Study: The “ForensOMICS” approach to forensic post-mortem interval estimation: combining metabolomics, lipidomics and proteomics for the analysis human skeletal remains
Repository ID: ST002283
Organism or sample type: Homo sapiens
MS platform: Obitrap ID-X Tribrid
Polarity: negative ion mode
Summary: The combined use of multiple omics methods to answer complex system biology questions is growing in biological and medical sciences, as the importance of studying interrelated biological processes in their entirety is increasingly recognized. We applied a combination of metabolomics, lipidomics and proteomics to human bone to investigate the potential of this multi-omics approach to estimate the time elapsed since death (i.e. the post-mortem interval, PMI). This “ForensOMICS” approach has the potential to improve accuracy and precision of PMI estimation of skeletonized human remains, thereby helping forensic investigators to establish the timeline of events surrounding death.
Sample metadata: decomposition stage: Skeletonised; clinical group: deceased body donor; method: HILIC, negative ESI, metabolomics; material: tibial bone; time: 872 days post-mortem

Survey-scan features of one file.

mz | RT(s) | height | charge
580.497 | 284 | 2.7e5 | -
738.466 | 284 | 4.4e4 | -
549.451 | 285 | 2.2e5 | 1
763.560 | 285 | 1.1e5 | 1
1156.973 | 285 | 7.5e4 | 1
529.424 | 285 | 6.2e4 | -
577.535 | 285 | 5.6e4 | -
461.304 | 285 | 5.3e4 | 1
684.423 | 285 | 4.5e4 | 1
612.474 | 286 | 5.0e4 | -
565.482 | 287 | 2.5e5 | 1
822.553 | 288 | 9.0e4 | 1
643.453 | 288 | 1.7e5 | 1
907.736 | 288 | 9.3e4 | 1
1153.953 | 288 | 5.2e4 | -
708.576 | 289 | 8.7e4 | 1
725.566 | 289 | 7.2e4 | 1
760.517 | 289 | 6.2e4 | 1
638.462 | 289 | 7.9e4 | -
611.443 | 289 | 7.7e4 | 1
711.441 | 290 | 7.0e4 | 1
874.602 | 291 | 5.6e4 | -
863.694 | 291 | 4.6e4 | -
674.510 | 293 | 1.5e5 | 1
556.443 | 293 | 9.4e4 | -
808.538 | 295 | 5.4e4 | 1
695.563 | 295 | 4.7e4 | -
629.512 | 296 | 9.7e4 | 1
384.933 | 296 | 1.4e5 | -
694.562 | 296 | 7.6e4 | -
588.895 | 296 | 7.4e4 | -
458.877 | 297 | 5.5e4 | -
390.890 | 297 | 5.0e4 | 1
684.531 | 297 | 4.4e4 | -
603.497 | 298 | 2.5e5 | 1
520.908 | 298 | 9.7e4 | -
555.440 | 299 | 2.3e5 | -
653.509 | 299 | 1.5e5 | 1
455.248 | 299 | 7.8e4 | -
479.409 | 300 | 1.3e5 | 1
635.523 | 300 | 1.1e5 | -
636.526 | 302 | 4.9e4 | -
549.450 | 303 | 2.4e5 | 1
616.505 | 303 | 8.9e4 | -
626.534 | 303 | 8.0e4 | 1
791.559 | 303 | 5.2e4 | -
643.525 | 304 | 6.9e4 | 1
693.489 | 304 | 6.4e4 | 1
1025.855 | 304 | 5.1e4 | 1
715.472 | 304 | 2.7e5 | 1
642.492 | 304 | 1.4e5 | -
764.547 | 304 | 7.4e4 | 1
878.633 | 304 | 6.9e4 | 1
567.400 | 304 | 6.7e4 | 1
664.475 | 304 | 4.5e4 | 1
615.474 | 305 | 2.1e5 | 1
911.770 | 305 | 1.2e5 | 1
1160.001 | 305 | 1.1e5 | 1
739.480 | 305 | 7.7e4 | 1
760.516 | 305 | 7.5e4 | -
1155.970 | 305 | 7.3e4 | 1
709.455 | 305 | 6.6e4 | 1
777.442 | 305 | 6.4e4 | 1
598.284 | 305 | 5.8e4 | 1
845.425 | 305 | 5.3e4 | -
540.380 | 305 | 5.0e4 | 1
576.426 | 305 | 4.8e4 | 1
643.453 | 305 | 2.0e5 | -
550.409 | 305 | 1.8e5 | 1
783.459 | 305 | 1.4e5 | 1
638.461 | 305 | 9.5e4 | 1
637.456 | 305 | 7.2e4 | -
677.467 | 305 | 4.8e4 | -
851.446 | 306 | 7.9e4 | 1
506.428 | 306 | 6.3e4 | -
643.495 | 306 | 5.8e4 | -
625.502 | 306 | 5.7e4 | 1
699.449 | 306 | 5.0e4 | 1
712.444 | 306 | 4.6e4 | -
622.474 | 307 | 2.2e5 | -
611.442 | 307 | 1.1e5 | -
711.551 | 307 | 7.8e4 | -
591.497 | 307 | 5.6e4 | -
908.740 | 307 | 7.5e4 | -
875.605 | 307 | 4.6e4 | -
505.424 | 308 | 1.3e5 | -
540.425 | 308 | 5.0e4 | 1
761.519 | 308 | 4.8e4 | -
824.543 | 308 | 4.4e4 | -
551.466 | 309 | 1.8e5 | 1
612.446 | 309 | 5.3e4 | -
711.441 | 310 | 9.3e4 | -
644.457 | 310 | 8.1e4 | -
1021.825 | 310 | 6.7e4 | 1
907.737 | 310 | 1.0e5 | -
874.602 | 310 | 6.8e4 | -
889.661 | 311 | 1.8e5 | 1
894.202 | 311 | 1.5e5 | 1
867.183 | 311 | 9.7e4 | 1
566.478 | 312 | 6.6e4 | -
